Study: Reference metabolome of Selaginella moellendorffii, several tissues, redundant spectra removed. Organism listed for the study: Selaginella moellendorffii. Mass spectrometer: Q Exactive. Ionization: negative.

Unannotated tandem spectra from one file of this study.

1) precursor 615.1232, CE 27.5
50-100%:
96.9600
4-15%:
78.9589
0-4%:
79.9574

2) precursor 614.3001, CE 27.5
50-100%:
116.9284
0-4%:
99.9257

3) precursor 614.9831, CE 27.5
50-100%:
217.0029
15-50%:
59.0137; 532.9811
4-15%:
174.9926; 201.0254; 359.0150; 374.9918

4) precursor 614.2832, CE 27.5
50-100%:
61.9883
15-50%:
121.0293
4-15%:
429.2496; 551.2862
0-4%:
129.1033; 157.0982; 257.1295; 401.2540; 523.2926

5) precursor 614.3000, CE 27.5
50-100%:
116.9284
0-4%:
99.9256

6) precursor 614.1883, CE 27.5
50-100%:
61.9883
4-15%:
150.0319; 177.0556; 193.0506
0-4%:
161.0242; 178.0276; 178.0586

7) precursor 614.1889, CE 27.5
50-100%:
61.9883
0-4%:
92.1935; 136.3287; 175.3128; 420.3852

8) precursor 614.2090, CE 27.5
50-100%:
61.9882
15-50%:
59.0138
0-4%:
61.0179; 374.1577

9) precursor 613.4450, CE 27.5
50-100%:
295.2278
15-50%:
195.1384; 277.2173; 317.2093; 613.4439
4-15%:
52.9477; 53.9016; 90.9805; 134.1089; 180.0424; 250.0847; 377.6573

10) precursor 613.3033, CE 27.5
50-100%:
554.2294
15-50%:
180.0666
4-15%:
119.0499; 134.0610; 146.0609; 163.0401; 186.0562; 189.0665; 191.0827; 200.1078; 218.0692; 243.1127; 266.1182; 327.1342; 329.1658; 373.1557
0-4%:
71.0250; 72.0089; 93.0344; 152.0586; 225.1030; 238.1113

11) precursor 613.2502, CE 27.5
50-100%:
59.0138; 181.0869; 391.1765
15-50%:
166.0634
0-4%:
262.0717

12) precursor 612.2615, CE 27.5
50-100%:
116.9284
0-4%:
99.9256
